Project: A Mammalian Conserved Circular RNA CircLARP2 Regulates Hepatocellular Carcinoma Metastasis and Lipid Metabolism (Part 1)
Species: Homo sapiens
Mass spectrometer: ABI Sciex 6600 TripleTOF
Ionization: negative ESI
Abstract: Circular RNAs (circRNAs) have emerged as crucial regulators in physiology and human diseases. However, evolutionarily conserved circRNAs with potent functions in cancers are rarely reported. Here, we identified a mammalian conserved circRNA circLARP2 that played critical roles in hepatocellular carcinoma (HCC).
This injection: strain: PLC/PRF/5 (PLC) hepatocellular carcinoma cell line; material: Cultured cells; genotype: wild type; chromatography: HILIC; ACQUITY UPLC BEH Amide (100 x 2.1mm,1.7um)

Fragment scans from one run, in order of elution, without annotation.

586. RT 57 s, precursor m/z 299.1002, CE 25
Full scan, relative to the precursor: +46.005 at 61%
Mz: [299.1026,257.0522,253.0894,239.0419,215.0043,196.9943,187.9767,154.9475,146.9821,128.9594,102.9561,94.9244,89.0235]
y: [17.3,15.5,2.7,100.0,4.8,36.2,2.2,4.6,10.3,2.7,3.2,3.8,6.9]

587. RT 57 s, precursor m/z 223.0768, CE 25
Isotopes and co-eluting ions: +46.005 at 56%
Mz: [223.0766,217.1501,202.8981,165.0552,78.0164]
y: [100.0,4.0,2.4,3.3,2.1]

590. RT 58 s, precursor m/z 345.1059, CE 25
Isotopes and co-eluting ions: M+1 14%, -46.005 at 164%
Mz: [335.2097,311.1645,299.1001,261.0413,257.0524,239.0418,218.0546,208.9539,102.9567,92.9268,92.9200]
y: [7.9,7.7,89.1,9.4,21.0,100.0,6.5,9.7,9.4,7.4,6.7]

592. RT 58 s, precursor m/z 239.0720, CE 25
Mz: [239.0714,221.0611,213.9282,196.9944,195.1386,195.0808,183.0680,181.0690,181.0501,154.9469,145.0292,126.9040,119.0484,112.9849,102.9560,93.0337]
y: [74.0,4.4,10.7,27.1,11.1,15.7,4.2,3.6,6.2,9.6,4.3,5.4,4.0,11.3,100.0,9.2]

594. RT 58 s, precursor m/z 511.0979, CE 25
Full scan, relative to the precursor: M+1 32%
Mz: [418.3666,361.2528,146.9828,102.9561]
y: [61.3,72.5,100.0,70.2]

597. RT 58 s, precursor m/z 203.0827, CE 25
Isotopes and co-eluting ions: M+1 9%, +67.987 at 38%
Mz: [203.0827,186.0562,161.0130,159.0922,156.9988,142.0657,118.9656,118.9307,116.0498]
y: [100.0,3.6,36.9,20.9,12.6,10.3,3.8,3.3,38.4]

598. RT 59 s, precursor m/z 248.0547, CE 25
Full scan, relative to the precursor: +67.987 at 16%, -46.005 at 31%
Mz: [202.0488,202.0044,180.0665,158.9970,146.9613,118.0506,112.9851,89.0237]
y: [25.1,16.5,100.0,2.5,6.2,2.7,4.7,2.9]

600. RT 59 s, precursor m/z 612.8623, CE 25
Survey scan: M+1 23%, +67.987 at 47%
Mz: [240.9300,218.2357,157.0120,112.9846,102.9562,100.9410]
y: [31.9,23.3,100.0,33.4,27.5,22.5]

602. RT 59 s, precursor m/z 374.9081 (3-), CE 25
Mz: [977.3968,919.6508,868.5397,473.6595,239.2428,197.9973,114.7304,112.9845,102.9560,99.5388,87.0279]
y: [18.4,17.5,20.5,22.1,17.3,18.7,15.1,21.0,100.0,15.4,15.8]

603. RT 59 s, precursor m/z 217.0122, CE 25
Mz: [214.8309,214.8100,175.0649,158.9751,148.9797,148.9494,146.9604,115.9201,105.0185,100.9272,89.0236]
y: [9.6,15.3,31.1,7.6,10.6,8.6,7.3,13.6,28.1,7.7,100.0]

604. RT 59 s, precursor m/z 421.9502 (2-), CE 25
Mz: [496.2758,270.0366,221.1258,187.8869,186.0391,87.0526,83.9875,78.3944,76.6075]
y: [71.5,90.1,61.1,67.4,100.0,61.2,61.8,77.5,58.0]

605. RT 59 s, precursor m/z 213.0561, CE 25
Mz: [213.0556,169.0654,129.0549,128.9588,95.9335,93.0337]
y: [100.0,6.7,3.6,15.3,2.8,26.7]

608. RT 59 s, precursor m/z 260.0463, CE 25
Mz: [260.0455,232.0508,216.8733,202.0491,148.0442,130.0870,89.0238]
y: [100.0,35.8,18.3,26.5,13.2,20.3,21.3]

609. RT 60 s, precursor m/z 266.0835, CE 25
Mz: [266.0841,216.9193,167.9744,165.9788,154.0619,134.0464,131.0378,119.0348,115.0197,112.9847,103.9891]
y: [35.9,4.4,12.1,100.0,11.4,10.5,4.3,11.9,6.8,6.6,3.7]

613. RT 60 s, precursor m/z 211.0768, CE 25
Mz: [211.0762,182.9556,164.9447,154.0611,111.1478,93.0343,89.0237]
y: [100.0,7.4,3.9,1.7,1.8,1.7,3.0]

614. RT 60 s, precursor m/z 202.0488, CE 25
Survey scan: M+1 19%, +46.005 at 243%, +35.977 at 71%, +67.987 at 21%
Mz: [202.0487,178.8317,161.0125,156.9985,124.0366,118.0502,107.0493,106.0412,100.0611,90.0268,89.0235]
y: [100.0,6.1,16.8,6.5,5.3,67.0,24.2,9.8,4.9,17.5,25.6]

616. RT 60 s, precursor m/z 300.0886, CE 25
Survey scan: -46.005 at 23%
Mz: [300.0883,240.0407,197.9952,123.9858,118.0512,107.0012]
y: [100.0,75.9,16.4,13.3,14.2,16.3]

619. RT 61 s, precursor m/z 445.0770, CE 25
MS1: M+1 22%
Mz: [445.0758,288.0808,287.0736,271.0762,173.9328,157.0116,149.0602,112.9849,104.9533,93.0336,89.0233]
y: [100.0,55.6,55.3,21.2,13.2,76.0,20.1,18.2,14.5,33.3,17.5]

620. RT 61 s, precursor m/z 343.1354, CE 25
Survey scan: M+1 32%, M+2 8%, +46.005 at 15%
Mz: [343.1361,301.9532,223.0763,174.9559,148.9799,146.9826,146.9603,146.9381,135.0445,119.0495,111.0572,94.9240]
y: [43.3,5.4,48.8,17.8,7.1,7.3,4.9,9.7,100.0,15.9,5.0,9.8]

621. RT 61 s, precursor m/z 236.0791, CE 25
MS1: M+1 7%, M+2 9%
Mz: [236.0788,204.1068,192.0515,188.1113,172.1334,168.0276,146.9380,132.0482,130.9147,103.9196,87.9245,79.9387]
y: [100.0,2.5,1.0,13.6,1.5,2.4,2.3,29.5,0.7,5.3,1.8,37.0]

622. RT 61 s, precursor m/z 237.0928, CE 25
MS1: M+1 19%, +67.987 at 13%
Mz: [237.0919,219.0821,210.9611,193.0664,191.9739,189.1145,133.0515,132.0483,94.9244,92.9273,79.9386]
y: [100.0,8.2,1.6,2.0,1.9,3.1,4.4,4.3,4.4,1.7,11.7]

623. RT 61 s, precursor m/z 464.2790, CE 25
Mz: [260.0466,109.9066,102.9555,89.0237,77.0680]
y: [13.8,7.7,11.9,100.0,6.9]

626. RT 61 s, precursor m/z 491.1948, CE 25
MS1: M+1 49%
Mz: [402.3042,398.1218,229.1558,218.9819,207.0870,174.9566,149.0603,135.0601,134.8388,112.9852,102.9559]
y: [30.3,34.0,28.1,49.9,34.3,32.6,100.0,30.2,29.7,26.7,64.9]

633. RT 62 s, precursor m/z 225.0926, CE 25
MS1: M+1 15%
Mz: [225.0924,214.8303,157.0114,156.9984,156.8949,131.0122,126.9040,119.0492,112.9848,108.0207,93.0338,89.0236]
y: [100.0,0.9,3.2,0.5,0.7,1.6,0.7,0.6,2.0,0.9,1.4,6.0]

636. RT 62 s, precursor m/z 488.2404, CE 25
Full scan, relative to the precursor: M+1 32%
Mz: [380.0126,299.4754,215.5928,137.3023,130.2100,112.9849,108.6380,97.9494,85.4870]
y: [8.5,8.6,19.0,8.6,8.6,100.0,8.2,6.9,8.2]

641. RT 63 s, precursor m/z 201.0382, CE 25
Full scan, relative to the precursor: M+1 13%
Mz: [201.0392,128.9006,112.9393,89.0236]
y: [10.1,2.5,6.1,100.0]

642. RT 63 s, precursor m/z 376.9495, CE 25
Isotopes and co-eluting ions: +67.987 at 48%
Mz: [265.1487,216.2101,197.1537,157.0113,112.9848,104.9530,89.0235]
y: [40.0,21.3,13.0,100.0,20.8,39.2,26.7]

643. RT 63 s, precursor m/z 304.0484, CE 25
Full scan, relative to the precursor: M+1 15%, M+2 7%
Mz: [304.0475,268.0269,263.2584,256.0821,252.0495,238.0690,236.0551,224.0545,217.2474,210.0930,164.0176,148.0218,137.0060,108.9416,79.9388]
y: [59.5,47.0,3.2,3.7,11.7,4.6,2.5,3.1,5.5,8.6,6.8,9.7,5.8,100.0,29.3]

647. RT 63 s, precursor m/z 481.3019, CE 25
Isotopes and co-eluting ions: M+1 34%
Mz: [481.3011,387.6772,335.1259,306.0848,303.9104,243.8890,234.2777,214.0621,210.9231,197.2253,86.0294]
y: [100.0,9.2,8.7,6.8,8.1,7.4,7.1,12.2,6.7,6.7,7.0]

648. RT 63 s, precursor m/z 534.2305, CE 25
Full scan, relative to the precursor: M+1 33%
Mz: [492.4875,158.9750,115.9200,102.9561]
y: [32.8,89.1,100.0,47.4]

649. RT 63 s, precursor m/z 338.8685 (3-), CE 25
Mz: [310.9183,265.1492,254.9238,228.9324,217.0847,167.9989,116.7864,112.9853,102.9560,98.2665,90.2138,82.9968]
y: [12.4,16.9,14.9,9.6,13.2,10.0,9.8,26.0,100.0,10.4,9.2,11.6]

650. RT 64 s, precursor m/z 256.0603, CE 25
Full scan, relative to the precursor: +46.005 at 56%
Mz: [256.0622,219.8447,154.1487,93.0034]
y: [100.0,82.1,50.8,47.9]

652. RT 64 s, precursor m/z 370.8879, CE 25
Mz: [358.1702,234.9125,218.9828,174.9561,166.9241,144.1064]
y: [33.5,36.4,79.1,52.2,100.0,32.5]

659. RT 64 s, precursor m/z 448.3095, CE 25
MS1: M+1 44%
Mz: [448.3091,423.5054,370.8758,332.3260,263.0592,215.8959,174.9564]
y: [100.0,14.1,13.1,15.1,14.6,17.2,15.4]

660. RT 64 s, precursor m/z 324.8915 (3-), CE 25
Mz: [371.3222,307.9099,279.1112,265.1497,217.1692,214.3342,188.9496,172.9412,157.0120,121.1859,112.9850,104.9531,102.9564,89.0238,85.1589]
y: [13.1,15.8,24.0,45.2,14.8,44.5,27.4,13.2,15.0,14.0,23.8,100.0,28.1,16.4,11.9]

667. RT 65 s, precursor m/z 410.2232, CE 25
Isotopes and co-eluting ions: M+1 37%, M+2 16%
Mz: [237.2421,236.9755,214.0786,214.0600,174.9562,123.0612]
y: [47.0,52.3,100.0,61.1,82.5,52.0]

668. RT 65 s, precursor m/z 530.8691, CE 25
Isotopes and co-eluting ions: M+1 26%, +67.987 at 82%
Mz: [242.9449,215.4064,215.3864,211.0333,188.5379,174.9561,110.1865,96.4299]
y: [68.8,21.0,33.8,14.8,16.6,100.0,16.4,15.8]

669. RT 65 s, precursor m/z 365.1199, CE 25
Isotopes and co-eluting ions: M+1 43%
Mz: [365.1198,297.1557,271.0785,262.8441,115.0461,112.9850,103.0899,102.9561,93.0340,92.9273]
y: [100.0,50.5,73.3,34.2,30.1,79.6,33.5,57.6,37.5,74.6]

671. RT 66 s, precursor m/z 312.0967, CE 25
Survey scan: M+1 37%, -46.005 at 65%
Mz: [244.1377,244.0339,176.0443,176.0090,175.9596,174.9556,134.0467,102.9553,100.9669]
y: [48.7,25.4,33.7,40.4,71.1,80.3,100.0,29.5,27.8]

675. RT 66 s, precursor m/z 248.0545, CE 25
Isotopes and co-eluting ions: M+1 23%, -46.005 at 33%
Mz: [248.0537,202.0485,202.0034,180.0665,180.0352,174.0080,146.9609,118.0505,112.9850]
y: [7.7,25.8,51.8,100.0,4.6,4.9,19.6,8.4,13.4]

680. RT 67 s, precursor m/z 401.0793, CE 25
Mz: [357.0905,331.1105,313.0981,265.1496,264.8741,248.9611,180.9730,180.8997,164.9273,112.9849,83.8814]
y: [24.0,29.3,17.4,14.2,9.5,9.2,14.0,10.4,8.9,100.0,5.6]

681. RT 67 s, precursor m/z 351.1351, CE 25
Mz: [351.1324,333.0024,307.0212,293.1771,277.1823,267.0330,263.0332,239.1304,236.1066,222.0889,221.1540,195.1387,173.0755,157.0117,146.9828,112.9855,108.9582,102.9558,89.0234]
y: [100.0,60.9,56.6,51.6,17.8,10.8,19.8,18.0,87.2,12.2,52.3,34.7,11.5,14.7,56.2,16.6,11.6,14.1,13.0]

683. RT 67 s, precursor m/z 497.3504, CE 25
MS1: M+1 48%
Mz: [488.2322,361.1673,293.1771,236.1050,221.1538,157.0124,101.9389]
y: [61.6,72.5,66.3,92.4,68.2,100.0,59.9]

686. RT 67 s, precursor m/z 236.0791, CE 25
Mz: [236.0788,218.0948,216.2642,204.1057,192.1156,190.9288,188.1114,177.0921,168.0276,146.9382,132.0482,123.9456,103.9194,87.9243,79.9387]
y: [100.0,8.7,1.3,2.2,15.9,2.1,12.7,1.6,2.8,2.3,29.2,1.3,11.6,2.8,36.5]

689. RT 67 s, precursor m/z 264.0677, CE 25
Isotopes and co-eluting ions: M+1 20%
Mz: [264.0674,180.0661]
y: [100.0,9.1]

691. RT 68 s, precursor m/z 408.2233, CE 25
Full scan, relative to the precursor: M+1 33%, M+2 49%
Mz: [408.2228,301.9531,233.8936,203.7607,174.9558,133.0482]
y: [100.0,6.7,7.2,7.4,8.0,7.0]

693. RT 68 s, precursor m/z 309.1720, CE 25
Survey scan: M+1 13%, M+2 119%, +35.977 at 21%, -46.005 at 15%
Mz: [309.1754,291.1986,252.8058,219.1756,215.9217,209.1546,183.1388,179.1071,178.9492,178.9199,174.9561,172.9409,162.1046,157.0108,156.9987,156.8949,112.9846,104.9530,99.0082,89.0291,89.0239]
y: [100.0,3.3,3.1,9.4,5.9,6.5,3.7,5.1,6.5,3.3,5.0,4.0,3.3,13.8,2.7,4.2,5.7,32.5,4.4,3.3,13.7]

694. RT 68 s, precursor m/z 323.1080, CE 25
Mz: [323.1088,305.2136,265.1766,265.1485,254.9248,236.8075,186.9270,174.9566,112.9852,106.9276,102.9561,84.9836]
y: [14.1,12.1,5.9,64.4,10.1,5.4,11.3,17.1,15.5,7.8,100.0,5.0]

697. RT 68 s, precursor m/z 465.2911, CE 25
Mz: [465.2917,215.1227,200.0367,96.9592]
y: [100.0,13.8,7.2,7.7]

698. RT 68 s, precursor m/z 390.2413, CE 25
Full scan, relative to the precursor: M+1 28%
Mz: [390.2415,352.8654,260.0461,215.8550,186.0382,174.9558,146.9606,112.9848,108.0968,102.9560,93.0472]
y: [100.0,2.6,4.6,3.1,4.2,2.8,2.3,3.4,2.0,5.8,2.4]

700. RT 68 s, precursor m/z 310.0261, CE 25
Mz: [301.9500,264.0206,217.2468,103.0084]
y: [18.9,100.0,23.0,15.6]
